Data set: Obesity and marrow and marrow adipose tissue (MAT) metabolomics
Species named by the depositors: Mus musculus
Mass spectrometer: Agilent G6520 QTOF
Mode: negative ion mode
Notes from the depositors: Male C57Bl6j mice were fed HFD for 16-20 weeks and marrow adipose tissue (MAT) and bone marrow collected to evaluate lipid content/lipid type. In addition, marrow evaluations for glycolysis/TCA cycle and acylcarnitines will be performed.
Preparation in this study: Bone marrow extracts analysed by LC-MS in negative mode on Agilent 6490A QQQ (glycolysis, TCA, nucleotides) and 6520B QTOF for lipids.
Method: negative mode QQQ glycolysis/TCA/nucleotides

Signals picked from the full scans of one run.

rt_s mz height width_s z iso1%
805 504.288 1.2e3 19 - -
805 753.377 8.5e2 30 1 45
806 330.976 9.1e2 8 - -
807 177.039 8.5e2 13 - -
807 390.131 8.2e2 39 - -
808 194.911 1.2e3 10 - -
808 275.105 7.7e2 7 - -
808 418.229 7.6e2 4 - -
809 209.065 1.0e3 34 - -
809 697.353 1.0e3 24 - -
810 490.278 9.4e2 12 - -
810 419.212 8.1e2 25 - -
811 331.100 1.3e3 15 - -
811 329.097 1.3e3 9 - -
811 208.073 1.1e3 79 - -
811 421.233 9.6e2 6 - -
812 253.012 1.3e3 12 - -
812 360.145 7.9e2 30 - -
813 389.121 1.2e3 21 - -
813 272.891 7.8e2 38 - -
814 174.059 8.3e2 15 - -
815 250.982 1.9e3 45 - -
815 293.893 9.9e2 64 - -
815 241.219 8.1e2 30 - -
817 530.309 1.1e3 20 - -
817 447.273 9.0e2 25 - -
818 177.043 9.4e2 9 - -
818 528.298 8.3e2 11 - -
819 134.866 1.3e3 30 - -
819 505.279 1.0e3 136 1 34
820 194.909 1.4e3 16 - -
820 275.108 9.2e2 37 - -
821 195.036 9.4e2 21 - -
823 250.037 1.1e3 9 - -
823 446.239 1.0e3 28 - -
823 214.917 9.0e2 7 - -
825 341.034 1.3e3 50 - -
825 473.268 9.3e2 18 - -
825 294.888 7.9e2 9 - -
826 257.927 1.5e3 44 - -
826 177.038 9.7e2 13 - -
826 637.352 7.8e2 50 - -
826 432.262 7.6e2 8 - -
827 449.292 1.0e3 16 - -
828 458.225 1.0e3 42 - -
828 440.876 8.6e2 58 - -
828 663.355 8.0e2 30 - -
829 338.897 1.1e3 56 - -
830 472.252 1.5e3 88 - -
830 347.090 1.4e3 40 - -
830 291.101 9.7e2 33 - -
830 530.306 9.4e2 9 - -
831 194.912 1.1e3 21 - -
832 473.276 9.6e2 7 - -
833 209.068 9.8e2 21 - -
833 474.252 9.8e2 36 - -
833 285.100 9.1e2 18 - -
833 419.216 8.1e2 5 - -
834 235.923 1.2e3 34 - -
835 447.262 9.8e2 9 - -
835 663.346 8.6e2 13 - -
836 502.265 1.4e3 41 - -
836 313.910 1.2e3 86 - -
836 288.072 1.1e3 15 - -
836 175.954 9.0e2 13 - -
836 415.184 8.2e2 16 - -
836 289.096 8.2e2 15 - -
837 513.297 1.7e3 27 - -
837 341.035 1.1e3 10 - -
838 276.935 9.5e2 29 - -
839 490.276 8.6e2 7 - -
839 516.289 8.0e2 9 - -
841 309.105 1.2e3 68 - -
842 459.300 8.3e2 6 - -
843 446.243 1.3e3 125 - -
843 419.212 8.1e2 20 - -
844 486.259 1.2e3 12 - -
845 134.894 1.6e3 21 - -
845 156.947 8.9e2 96 - -
846 502.270 1.0e3 15 - -
846 288.067 9.8e2 9 - -
846 460.240 9.1e2 17 - -
846 491.271 9.0e2 53 - -
846 281.249 8.2e2 13 - -
848 332.921 8.7e2 42 - -
849 416.271 1.1e3 59 - -
849 372.138 9.7e2 48 - -
849 297.030 9.4e2 38 - -
849 605.349 8.3e2 47 - -
850 253.018 1.2e3 6 - -
850 445.241 1.0e3 14 - -
851 623.323 8.8e2 14 - -
851 227.204 8.2e2 95 - -
852 136.891 9.7e2 7 - -
852 250.041 9.4e2 10 - -
853 335.906 1.6e3 38 - -
853 270.909 1.3e3 7 - -
853 294.891 1.0e3 137 - -
853 195.038 1.0e3 26 - -
853 447.273 9.7e2 9 - -
854 389.123 1.1e3 45 - -
854 293.895 1.1e3 6 - -
854 673.349 1.1e3 36 - -
854 335.908 1.1e3 6 - -
854 221.843 7.9e2 52 - -
855 472.246 1.3e3 5 - -
855 329.098 1.1e3 16 - -
855 475.290 8.3e2 8 - -
856 502.263 1.1e3 10 - -
856 219.847 1.1e3 70 - -
856 253.012 1.1e3 11 - -
856 390.255 8.6e2 54 - -
856 511.286 8.6e2 13 - -
857 517.281 1.4e3 130 1 33
857 445.239 9.6e2 9 - -
858 275.108 8.5e2 28 - -
858 281.251 8.3e2 144 - -
858 241.220 7.9e2 28 - -
859 260.921 1.1e3 53 - -
859 434.296 9.7e2 48 - -
859 458.226 9.2e2 28 - -
860 235.925 1.2e3 83 - -
860 416.272 1.1e3 25 - -
861 253.019 1.3e3 9 - -
861 432.266 9.0e2 26 - -
861 491.264 7.8e2 9 - -
861 586.344 7.6e2 14 - -
862 214.917 8.9e2 44 - -
863 729.361 1.1e3 156 - -
864 341.034 1.2e3 21 - -
864 335.909 1.1e3 11 - -
864 699.360 9.1e2 48 - -
864 471.263 8.8e2 31 - -
865 134.894 1.3e3 4 - -
865 502.270 1.1e3 7 - -
865 447.267 1.0e3 44 - -
865 528.297 8.4e2 50 - -
865 459.312 8.4e2 9 - -
866 419.214 1.0e3 9 - -
866 289.099 9.3e2 6 - -
867 517.284 1.4e3 8 - -
867 473.270 1.2e3 36 - -
867 177.040 9.7e2 83 - -
869 517.278 1.4e3 12 - -
869 332.919 1.0e3 29 - -
869 415.182 8.4e2 19 - -
869 485.267 7.8e2 12 - -
870 270.900 1.3e3 28 - -
870 276.053 1.1e3 20 - -
870 445.242 9.7e2 20 - -
870 208.073 9.4e2 41 - -
871 449.293 1.0e3 49 - -
871 440.875 8.4e2 51 - -
872 341.038 1.0e3 8 - -
872 193.056 8.0e2 46 - -
872 475.293 7.9e2 8 - -
873 502.262 1.5e3 17 - -
873 253.012 1.3e3 7 - -
873 545.297 8.9e2 25 - -
874 697.353 1.0e3 68 - -
874 623.327 9.0e2 43 1 38
874 289.098 8.5e2 10 - -
875 530.312 1.4e3 34 - -
875 132.869 1.4e3 210 - -
875 168.991 1.3e3 26 - -
875 390.129 8.1e2 21 - -
876 198.956 1.5e3 81 - -
876 119.019 1.4e3 67 - -
876 500.261 7.9e2 12 - -
877 500.269 7.7e2 8 - -
878 514.295 8.2e2 16 - -
878 544.303 8.0e2 80 - -
878 208.075 7.6e2 5 - -
879 486.255 1.4e3 46 - -
879 491.272 1.1e3 10 - -
879 291.102 7.6e2 23 - -
880 531.298 1.2e3 43 - -
880 673.355 1.0e3 20 - -
881 605.348 8.1e2 12 - -
882 194.912 1.1e3 9 - -
882 221.843 9.7e2 30 - -
882 474.251 9.6e2 19 - -
882 475.284 7.7e2 19 - -
883 473.267 1.3e3 5 - -
883 214.916 8.6e2 12 - -
883 459.311 8.4e2 22 - -
883 543.290 8.1e2 28 - -
884 661.375 1.1e3 186 - -
888 419.219 1.0e3 20 - -
888 663.352 9.0e2 84 - -
889 432.269 8.7e2 16 - -
890 259.924 1.3e3 137 - -
890 502.273 1.0e3 8 - -
890 276.934 8.5e2 46 - -
891 134.866 1.7e3 86 - -
891 134.893 1.6e3 30 - -
891 331.104 1.3e3 24 - -
891 276.052 1.3e3 14 - -
891 338.900 1.2e3 82 - -
891 348.877 1.1e3 150 - -
891 330.979 9.5e2 15 - -
893 389.123 1.3e3 30 - -
893 275.108 9.0e2 29 - -
894 328.019 8.2e2 27 - -
894 380.910 7.7e2 87 - -
895 328.962 9.4e2 22 - -
895 586.346 7.9e2 48 - -
896 209.066 1.1e3 92 - -
896 367.888 7.7e2 60 - -
896 518.280 7.6e2 19 - -
897 505.281 1.4e3 71 - -
898 256.236 1.5e3 9 - -
898 447.274 1.1e3 9 - -
898 485.269 9.6e2 21 - -
898 360.147 8.4e2 33 - -
898 421.224 7.6e2 30 - -
899 502.266 1.4e3 57 - -
899 473.273 1.2e3 17 - -
899 194.908 9.2e2 9 - -
899 527.285 8.6e2 9 - -
900 294.894 7.6e2 11 - -
901 299.820 9.3e2 7 - -
901 297.033 7.7e2 22 - -
902 419.219 9.2e2 10 - -
902 546.313 7.9e2 28 - -
902 435.286 7.7e2 22 - -
902 517.283 1.6e3 72 - -
902 326.026 1.4e3 113 - -
902 545.293 1.0e3 48 - -
902 491.269 9.5e2 20 - -
902 250.045 8.8e2 10 - -
903 531.292 1.2e3 7 - -
903 288.070 1.2e3 69 - -
903 519.274 8.7e2 15 - -
903 622.334 8.2e2 55 - -
904 490.283 1.4e3 76 - -
904 317.097 1.2e3 27 - -
904 390.133 8.6e2 36 - -
905 233.061 1.0e3 9 - -
905 699.359 8.9e2 35 - -
905 440.875 8.8e2 20 - -
906 341.036 1.3e3 96 - -
906 458.225 1.1e3 27 - -
906 474.254 1.0e3 9 - -
906 128.035 9.2e2 29 - -
907 276.053 1.4e3 56 - -
907 697.355 1.1e3 70 - -
907 180.994 8.1e2 32 - -
908 212.931 1.7e3 257 - -
908 473.269 1.3e3 31 - -
908 194.915 9.8e2 8 - -
908 431.179 7.9e2 22 - -
909 253.019 1.3e3 11 - -
909 358.158 8.7e2 63 - -
909 270.938 8.6e2 8 - -
911 208.073 1.0e3 11 - -
911 380.978 8.3e2 33 - -
912 516.291 9.7e2 27 - -
913 532.312 9.3e2 56 - -
913 328.962 8.9e2 29 - -
914 485.272 8.3e2 8 - -
915 486.259 1.5e3 37 - -
915 270.909 1.1e3 7 - -
915 527.282 9.6e2 22 - -
915 460.234 9.4e2 10 - -
915 221.846 8.5e2 9 - -
915 367.070 7.9e2 16 - -
916 499.280 1.0e3 94 - -
916 519.283 8.0e2 20 - -
917 458.229 1.0e3 8 - -
917 346.096 9.4e2 54 - -
917 435.287 7.8e2 20 - -
918 195.036 1.1e3 74 - -
918 291.100 7.9e2 23 - -
919 402.999 1.4e3 117 1 27
919 418.236 9.8e2 39 - -
919 514.292 9.8e2 59 - -
919 431.192 8.3e2 8 - -
920 490.287 1.4e3 36 - -
920 360.149 9.1e2 23 - -
920 543.291 8.4e2 15 - -
921 330.978 1.3e3 8 - -
921 119.020 1.2e3 21 - -
921 194.908 1.0e3 7 - -
922 332.920 1.1e3 53 - -
922 605.349 9.0e2 65 - -
923 458.224 1.2e3 15 - -
925 256.239 1.8e3 63 - -
925 134.894 1.4e3 20 - -
925 304.066 1.2e3 119 - -
925 460.244 9.3e2 14 - -
925 225.048 7.7e2 18 - -
927 519.273 8.0e2 12 - -
928 119.020 1.1e3 10 - -
928 545.296 8.6e2 20 - -
928 458.229 8.4e2 11 - -
928 169.836 8.3e2 34 - -
929 317.095 9.7e2 11 - -
929 699.363 8.2e2 24 - -
929 528.294 7.6e2 16 - -
931 352.862 1.1e3 48 - -
931 531.296 1.0e3 8 - -
931 543.299 9.2e2 14 - -
932 136.939 1.1e3 13 - -
932 253.016 1.0e3 6 - -
933 445.241 1.0e3 32 - -
933 297.031 9.5e2 17 - -
934 491.266 9.6e2 15 - -
934 432.267 9.4e2 25 - -
934 208.073 9.2e2 40 - -
934 195.040 8.5e2 12 - -
934 401.202 8.4e2 16 - -
934 581.366 7.8e2 9 - -
934 415.185 7.7e2 19 - -
935 250.981 1.6e3 10 - -
935 119.018 1.4e3 43 - -
935 348.875 1.1e3 7 - -
935 415.181 8.1e2 8 - -
935 464.271 7.6e2 41 - -
936 390.129 7.6e2 18 - -
937 261.057 1.1e3 6 - -
937 516.290 1.1e3 26 - -
937 221.845 9.9e2 81 - -
937 435.281 8.6e2 21 - -
938 699.355 9.7e2 10 - -
938 367.071 9.0e2 10 - -
938 380.978 8.1e2 14 - -
939 389.123 1.1e3 14 - -
939 473.268 1.1e3 6 - -
940 419.214 1.2e3 31 - -
940 421.224 8.8e2 19 - -
941 276.051 1.0e3 7 - -
941 637.348 1.0e3 67 - -
941 291.102 8.6e2 18 - -
942 330.979 1.1e3 11 - -
942 331.923 7.9e2 35 - -
943 543.285 7.8e2 12 - -
945 194.912 9.5e2 10 - -
946 447.271 1.4e3 51 - -
947 531.302 1.2e3 33 - -
947 499.278 1.0e3 15 - -
947 177.041 9.4e2 27 - -
947 367.890 9.1e2 51 - -
947 699.364 8.6e2 9 - -
947 519.286 8.4e2 14 - -
948 332.918 1.2e3 12 - -
949 299.822 1.4e3 48 - -
949 419.219 9.4e2 6 - -
950 331.098 1.0e3 10 - -
950 475.288 9.5e2 48 - -
951 219.847 1.7e3 87 - -
952 504.290 1.7e3 139 - -
952 219.849 1.4e3 33 - -
952 270.901 1.4e3 33 - -
953 388.136 1.8e3 204 - -
954 380.979 1.2e3 12 - -
955 195.037 1.4e3 84 - -
955 317.099 1.2e3 31 - -
955 259.924 1.1e3 10 - -
955 460.237 1.1e3 57 - -
955 401.201 1.0e3 20 - -
955 389.140 1.0e3 6 - -
955 623.329 9.6e2 25 - -
955 545.294 9.2e2 17 - -
955 372.139 8.3e2 19 - -
955 330.087 8.3e2 12 - -
955 622.325 8.2e2 7 - -
955 500.267 7.7e2 41 - -
956 517.284 1.8e3 215 - -
956 134.892 1.6e3 7 - -
956 502.264 1.5e3 9 - -
956 261.062 1.3e3 10 - -
956 491.272 1.3e3 52 - -
956 699.357 1.1e3 38 1 36
956 663.356 1.0e3 48 - -
956 458.226 9.4e2 25 - -
956 415.183 9.4e2 25 - -
956 543.294 9.0e2 55 - -
956 514.294 8.7e2 17 - -
956 311.181 8.2e2 11 - -
957 419.213 1.1e3 9 - -
957 532.309 9.4e2 20 - -
957 519.277 9.4e2 9 - -
957 528.295 7.7e2 19 - -
957 699.365 7.7e2 11 - -
958 348.879 1.4e3 36 - -
958 531.304 1.4e3 11 - -
958 474.254 1.1e3 23 - -
958 194.909 9.2e2 11 - -
958 289.097 9.0e2 8 - -
958 403.192 8.9e2 13 - -
958 310.105 8.2e2 8 - -
958 417.187 8.1e2 20 - -
959 637.351 1.1e3 10 - -
959 421.220 9.7e2 19 - -
959 464.268 8.6e2 18 - -
959 475.269 8.4e2 7 - -
960 446.243 1.3e3 35 - -
961 375.180 9.9e2 26 - -
961 156.947 9.6e2 59 - -
